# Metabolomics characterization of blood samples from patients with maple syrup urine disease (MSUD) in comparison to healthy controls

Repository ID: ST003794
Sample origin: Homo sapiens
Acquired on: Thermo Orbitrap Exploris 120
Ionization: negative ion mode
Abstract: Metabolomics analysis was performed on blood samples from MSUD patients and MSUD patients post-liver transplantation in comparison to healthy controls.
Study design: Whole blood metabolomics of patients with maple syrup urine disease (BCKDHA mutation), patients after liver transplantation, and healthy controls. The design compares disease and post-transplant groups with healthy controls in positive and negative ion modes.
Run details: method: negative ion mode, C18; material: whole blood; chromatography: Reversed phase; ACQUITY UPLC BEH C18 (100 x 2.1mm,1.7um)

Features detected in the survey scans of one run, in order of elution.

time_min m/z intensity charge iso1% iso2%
3.00 219.845 4.3e5 - - -
3.00 80.974 1.5e6 - - -
3.01 358.198 4.1e5 - - -
3.02 120.954 6.4e5 - - -
3.02 197.902 4.6e5 - - -
3.02 102.956 1.3e6 - - -
3.03 96.969 2.1e6 - - -
3.03 80.974 1.3e6 - - -
3.03 130.983 9.8e5 - - -
3.03 203.844 3.2e5 - - -
3.03 332.146 3.6e5 - - -
3.03 244.130 1.2e6 - - -
3.03 163.897 4.9e5 - - -
3.04 656.599 3.3e5 2 72 -
3.04 120.954 6.9e5 - - -
3.05 255.822 2.4e6 - - -
3.05 90.987 7.2e5 - - -
3.05 221.842 3.3e5 - - -
3.06 383.051 4.6e5 2 36 -
3.06 96.969 2.1e6 - - -
3.06 78.958 4.7e5 - - -
3.07 382.550 1.5e6 - - -
3.07 80.974 1.3e6 - - -
3.08 89.008 5.3e5 - - -
3.09 371.193 3.4e5 - - -
3.09 645.284 3.0e5 1 27 -
3.09 382.100 1.5e6 1 17 -
3.09 80.974 1.5e6 - - -
3.09 179.841 4.6e5 - - -
3.09 96.969 2.1e6 - - -
3.09 225.897 4.2e5 - - -
3.10 251.104 3.2e5 - - -
3.10 112.922 3.7e5 - - -
3.11 209.833 1.4e6 - - -
3.11 279.920 2.9e5 - - -
3.11 96.969 1.8e6 - - -
3.11 169.833 3.2e5 - - -
3.12 274.141 3.5e5 - - -
3.12 145.050 5.9e5 - - -
3.12 215.868 1.5e6 - - -
3.12 102.956 1.4e6 - - -
3.12 271.166 5.8e5 - - -
3.12 182.929 2.9e5 - - -
3.13 159.978 1.3e6 - - -
3.13 130.983 1.1e6 1 13 16
3.13 217.865 9.7e5 - - -
3.13 272.959 1.0e6 - - -
3.13 187.873 6.4e5 - - -
3.13 415.231 2.6e6 1 22 -
3.13 120.954 6.7e5 - - -
3.13 175.968 5.5e5 - - -
3.13 342.167 3.6e5 1 21 -
3.14 152.943 3.3e5 - - -
3.14 218.934 2.9e5 - - -
3.14 96.969 1.9e6 - - -
3.14 278.114 8.9e5 1 20 -
3.14 142.914 5.0e5 - - -
3.14 157.907 3.6e5 - - -
3.14 122.951 3.4e5 - - -
3.15 91.018 7.0e5 - - -
3.15 128.891 6.0e5 1 15 -
3.15 274.956 2.9e5 - - -
3.15 262.930 9.2e5 - - -
3.15 139.921 3.8e5 - - -
3.16 140.917 2.0e6 1 13 -
3.16 259.816 8.6e5 - - -
3.16 216.937 6.0e5 1 14 -
3.16 114.988 3.1e5 - - -
3.16 298.141 2.9e5 - - -
3.16 92.927 1.7e6 - - -
3.16 264.927 5.5e5 - - -
3.16 167.936 2.9e5 - - -
3.16 138.920 2.5e6 - - -
3.16 130.888 6.5e5 - - -
3.16 155.910 5.2e5 - - -
3.16 360.141 3.8e5 - - -
3.17 171.011 8.1e5 - - -
3.17 252.901 6.9e5 - - -
3.17 110.925 5.3e5 - - -
3.17 747.354 5.2e5 1 38 -
3.17 254.898 6.5e5 1 24 -
3.17 165.939 6.3e5 - - -
3.17 163.839 1.2e6 - - -
3.17 392.157 2.9e5 - - -
3.18 221.093 9.0e5 1 16 -
3.18 178.977 8.7e5 - - -
3.19 336.120 1.2e6 1 18 -
3.19 82.971 7.0e5 - - -
3.20 165.837 1.2e6 - - -
3.20 229.155 3.9e5 - - -
3.20 167.833 3.2e5 - - -
3.20 92.927 1.9e6 - - -
3.20 116.050 1.6e6 - - -
3.20 94.924 1.4e6 - - -
3.20 335.136 5.8e5 1 15 -
3.21 297.005 1.2e6 1 18 73
3.21 142.065 6.0e5 - - -
3.22 317.063 2.7e6 1 23 14
3.22 307.034 1.9e6 1 20 48
3.22 271.070 1.7e6 1 15 -
3.22 261.041 1.7e6 1 11 31
3.22 465.118 9.5e5 1 34 44
3.22 365.921 5.1e5 - - -
3.22 363.924 5.0e5 - - -
3.22 475.146 4.1e5 1 35 -
3.22 356.182 3.7e5 - - -
3.22 407.172 3.3e5 1 33 -
3.22 429.154 3.0e5 1 33 -
3.22 239.059 7.3e5 1 12 31
3.22 249.088 3.7e5 - - -
3.22 277.015 3.2e5 - - -
3.23 144.923 4.9e5 - - -
3.23 259.076 4.0e5 - - -
3.24 227.103 1.3e6 - - -
3.24 470.096 4.9e5 1 42 67
3.24 235.108 3.3e5 - - -
3.24 460.068 1.2e6 1 32 78
3.24 112.985 2.3e6 - - -
3.25 331.060 8.3e5 - - -
3.25 367.037 8.1e5 1 15 45
3.25 373.172 7.5e5 1 20 -
3.25 116.071 6.9e5 - - -
3.25 160.935 6.1e5 - - -
3.25 256.994 2.9e5 - - -
3.25 326.903 1.3e6 - - -
3.25 317.961 4.1e5 - - -
3.25 187.060 3.5e5 - - -
3.25 300.156 2.9e5 - - -
3.26 146.965 1.7e6 - - -
3.26 328.900 1.2e6 - - -
3.26 279.039 1.1e6 1 15 39
3.26 199.029 6.2e5 - - -
3.26 280.955 5.3e5 - - -
3.26 319.097 3.7e5 - - -
3.26 623.131 3.6e5 - - -
3.26 359.877 3.0e5 - - -
3.27 134.894 3.5e6 - - -
3.27 457.015 3.4e6 1 29 43
3.27 465.047 2.8e6 1 29 82
3.27 419.054 1.5e6 1 19 60
3.27 397.072 8.1e5 - - -
3.27 302.135 5.1e5 - - -
3.27 238.003 4.3e5 - - -
3.27 322.897 4.2e5 - - -
3.27 265.119 4.1e5 - - -
3.27 271.965 4.1e5 - - -
3.27 132.922 4.0e5 - - -
3.27 324.894 3.9e5 - - -
3.27 315.012 3.8e5 - - -
3.27 328.188 3.8e5 - - -
3.27 259.985 3.3e5 - - -
3.27 174.040 3.2e5 - - -
3.27 482.037 3.0e5 1 41 -
3.27 491.092 2.9e5 - - -
3.27 234.009 3.5e6 1 12 69
3.27 162.055 3.5e6 1 11 -
3.27 255.991 3.0e6 - - -
3.27 244.038 1.6e6 1 14 37
3.27 323.905 1.4e6 1 14 96
3.27 136.891 1.2e6 - - -
3.27 142.050 1.1e6 - - -
3.27 618.081 1.1e6 1 44 109
3.27 117.928 7.7e5 - - -
3.27 399.069 7.0e5 - - -
3.27 218.103 6.8e5 - - -
3.27 469.041 6.2e5 1 31 -
3.27 622.076 5.9e5 1 38 -
3.27 330.897 4.7e5 - - -
3.27 283.010 4.7e5 - - -
3.27 125.015 3.3e5 - - -
3.28 455.018 3.0e6 1 35 -
3.28 346.162 8.5e5 1 21 -
3.28 281.994 4.9e5 - - -
3.28 525.002 3.9e5 1 33 -
3.28 488.966 3.5e5 - - -
3.28 489.967 3.2e5 - - -
3.28 148.043 1.3e6 1 13 -
3.28 226.031 1.1e6 - - -
3.28 305.978 6.2e5 - - -
3.28 253.050 5.2e5 - - -
3.28 327.899 4.9e5 - - -
3.28 228.028 4.5e5 - - -
3.28 135.894 4.5e5 - - -
3.28 320.971 4.0e5 - - -
3.28 523.005 3.2e5 - - -
3.28 409.005 2.9e5 - - -
3.29 257.988 2.0e6 1 11 -
3.29 314.010 1.9e6 - - -
3.29 128.034 1.3e6 - - -
3.29 227.140 4.7e5 - - -
3.29 248.013 4.4e5 - - -
3.29 327.990 4.3e5 - - -
3.29 362.139 3.3e5 - - -
3.30 330.167 8.5e5 1 17 -
3.30 329.003 3.9e5 - - -
3.30 360.871 2.6e6 1 13 -
3.30 358.874 2.2e6 - - -
3.30 313.015 8.7e5 - - -
3.30 96.959 3.1e6 - - -
3.30 111.019 1.5e6 - - -
3.30 129.055 8.2e5 - - -
3.30 301.080 5.4e5 1 20 -
3.31 198.027 1.5e6 - - -
3.31 181.050 1.4e6 - - -
3.31 261.088 1.3e6 1 17 -
3.31 198.085 8.9e5 - - -
3.31 278.114 7.3e5 - - -
3.31 333.091 3.6e5 - - -
3.31 364.865 3.3e5 - - -
3.31 292.957 3.3e5 - - -
3.31 301.984 3.1e6 1 21 81
3.31 293.952 2.1e6 - - -
3.31 295.949 9.5e5 - - -
3.31 200.038 4.7e5 - - -
3.31 89.039 4.6e5 - - -
3.32 332.059 1.4e6 1 14 38
3.32 362.868 1.4e6 - - -
3.32 318.974 4.5e5 - - -
3.32 371.968 4.3e5 - - -
3.32 359.139 4.2e5 - - -
3.32 462.199 3.3e5 - - -
3.32 92.927 2.1e6 - - -
3.32 291.955 2.0e6 - - -
3.32 387.188 9.0e5 1 18 -
3.32 134.046 5.8e5 - - -
3.32 369.971 4.7e5 - - -
3.33 158.081 9.2e5 - - -
3.33 393.141 5.1e5 - - -
3.33 342.087 3.7e5 - - -
3.34 96.959 3.1e6 - - -
3.34 380.000 3.1e5 - - -
3.35 80.974 1.8e6 - - -
3.35 111.019 1.3e6 - - -
3.35 392.148 4.1e5 - - -
3.35 293.114 3.5e5 - - -
3.37 89.039 4.3e5 - - -
3.37 294.954 3.9e5 - - -
3.37 146.970 3.3e5 - - -
3.37 261.137 2.3e6 1 14 32
3.37 130.983 1.0e6 - - -
3.37 374.156 8.6e5 - - -
3.38 82.971 8.6e5 - - -
3.39 288.156 6.3e5 - - -
3.39 203.004 3.7e5 - - -
3.39 366.130 4.8e5 - - -
3.40 213.889 3.8e5 - - -
3.40 92.927 2.2e6 - - -
3.40 316.151 5.7e5 - - -
3.43 165.836 1.5e6 - - -
3.43 271.166 9.6e5 - - -
3.43 229.155 8.2e5 1 13 -
3.43 108.901 3.7e5 - - -
3.44 128.891 8.0e5 - - -
3.44 297.066 3.0e5 - - -
3.45 92.927 2.3e6 - - -
3.45 267.081 6.3e5 1 16 -
3.45 96.969 1.6e6 - - -
3.45 388.172 1.3e6 1 22 -
3.46 92.927 2.3e6 - - -
3.46 80.974 1.8e6 - - -
3.46 192.975 3.3e5 - - -
3.47 102.956 1.7e6 - - -
3.48 410.156 4.4e5 1 19 -
3.48 167.833 4.1e5 - - -
3.48 360.177 4.1e5 - - -
3.49 221.842 3.0e5 - - -
3.49 89.039 4.2e5 - - -
3.51 414.199 3.3e5 - - -
3.51 96.959 2.7e6 - - -
3.51 401.203 5.0e5 1 29 -
3.52 80.974 2.1e6 - - -
3.53 92.927 2.4e6 - - -
3.53 784.149 1.2e6 1 35 -
3.53 259.130 5.5e5 - - -
3.53 350.135 3.9e5 - - -
3.53 80.974 1.9e6 - - -
3.54 129.055 1.5e6 - - -
3.54 284.161 3.7e5 - - -
3.54 220.064 1.9e6 1 12 -
3.55 213.022 4.1e5 - - -
3.55 235.926 3.4e5 - - -
3.56 313.099 9.8e5 1 15 -
3.56 473.224 2.9e5 - - -
3.56 277.123 1.1e6 - - -
3.57 96.959 2.6e6 - - -
3.57 92.927 2.6e6 - - -
3.57 342.167 5.1e5 1 18 -
3.57 322.141 3.0e5 - - -
3.57 315.096 3.0e5 - - -
3.58 380.146 2.9e5 - - -
3.59 80.974 2.0e6 - - -
3.60 431.214 4.1e5 - - -
3.60 225.897 4.0e5 - - -
3.61 190.928 3.7e5 - - -
3.61 80.974 2.2e6 - - -
3.62 92.927 2.6e6 - - -
3.62 96.959 2.6e6 - - -
3.62 257.819 2.6e6 - - -
3.62 219.845 4.7e5 - - -
3.63 130.086 1.9e6 - - -
3.63 91.006 3.6e5 - - -
3.63 80.974 2.2e6 - - -
3.63 102.956 2.0e6 - - -
3.63 130.983 1.3e6 - - -
3.64 618.208 1.4e6 1 35 7
3.65 96.959 2.4e6 - - -
3.66 92.927 2.8e6 - - -
3.66 80.974 2.3e6 - - -
3.66 178.050 3.5e5 - - -
3.66 197.858 3.0e5 - - -
3.66 422.156 3.7e5 - - -
3.66 139.006 3.4e5 - - -
3.67 293.114 3.1e5 - - -
3.68 252.088 1.3e6 1 11 -
3.68 82.971 9.8e5 - - -
3.68 260.104 3.9e5 - - -
3.68 110.925 1.4e6 - - -
3.68 130.983 1.4e6 - - -
3.68 401.204 3.9e5 - - -
3.68 197.902 3.9e5 - - -
3.68 390.216 3.0e5 - - -
3.69 108.901 5.1e5 - - -
3.69 92.927 2.7e6 - - -
3.69 356.182 6.9e5 - - -
3.70 128.891 2.0e6 - - -
3.70 102.956 2.0e6 - - -
3.71 164.839 3.0e5 - - -
3.71 226.966 9.5e5 - - -
3.71 96.959 2.6e6 - - -
3.73 92.927 2.7e6 - - -
3.74 89.039 3.4e5 - - -
3.75 80.974 2.4e6 - - -
3.76 810.821 5.1e5 2 82 -
3.77 130.983 1.4e6 - - -
3.77 174.955 1.0e6 - - -
3.77 197.756 3.1e5 - - -
3.78 90.986 7.3e5 - - -
3.78 165.018 3.1e5 - - -
3.78 745.336 5.0e5 1 36 -
3.79 92.927 2.6e6 - - -
3.79 128.891 2.5e6 - - -
3.79 120.954 1.3e6 - - -
3.79 80.974 2.3e6 - - -
3.79 164.839 3.5e5 - - -
3.80 108.901 5.2e5 - - -
3.80 300.099 4.2e5 - - -
3.80 342.167 3.2e5 - - -
3.80 500.308 2.9e5 - - -
3.81 318.109 1.7e6 1 17 -
3.81 159.981 3.2e5 - - -
3.81 217.865 1.3e6 - - -
3.81 108.901 5.9e5 - - -
3.81 92.927 3.1e6 - - -
3.82 80.974 2.2e6 - - -
3.82 187.873 8.0e5 - - -
3.82 389.146 2.9e5 - - -
3.82 96.959 2.4e6 - - -
3.84 108.901 5.8e5 - - -
3.84 197.858 3.3e5 - - -
3.84 130.983 1.5e6 - - -
3.84 388.200 4.0e5 1 24 -
3.84 80.974 2.5e6 - - -
3.86 96.959 2.2e6 - - -
3.86 110.925 1.5e6 - - -
3.87 188.092 1.2e6 1 9 -
3.87 484.240 6.8e5 1 21 -
3.87 197.756 3.2e5 - - -
3.87 128.891 2.8e6 - - -
3.87 164.839 3.9e5 - - -
3.88 92.927 3.0e6 - - -
3.88 96.959 2.3e6 - - -
3.88 102.956 2.1e6 - - -
3.88 90.986 7.7e5 - - -
3.88 108.901 6.2e5 - - -
3.88 131.070 8.6e5 - - -
3.89 344.182 5.1e5 1 22 -
3.89 91.018 8.0e5 - - -
3.90 112.985 3.8e6 - - -
3.90 530.246 2.9e6 1 25 7
3.91 80.974 2.6e6 - - -
3.92 444.246 5.0e5 1 27 -
3.92 89.007 3.4e5 - - -
3.92 96.959 2.2e6 - - -
3.92 102.956 2.1e6 - - -
3.92 274.131 4.3e5 - - -
3.92 197.756 3.0e5 - - -
3.93 358.198 9.6e5 1 15 -
3.93 89.008 3.0e5 - - -
3.93 273.128 3.0e6 - - -
3.94 110.925 1.6e6 - - -
3.94 89.039 3.3e5 - - -
3.94 197.859 3.1e5 - - -
3.95 96.959 2.3e6 - - -
3.95 94.924 2.3e6 - - -
3.95 164.839 4.0e5 - - -
3.95 159.065 2.2e6 1 10 -
3.95 316.187 2.9e5 - - -
3.96 80.974 2.6e6 - - -
3.96 82.971 1.3e6 - - -
3.96 659.252 4.1e5 1 31 -
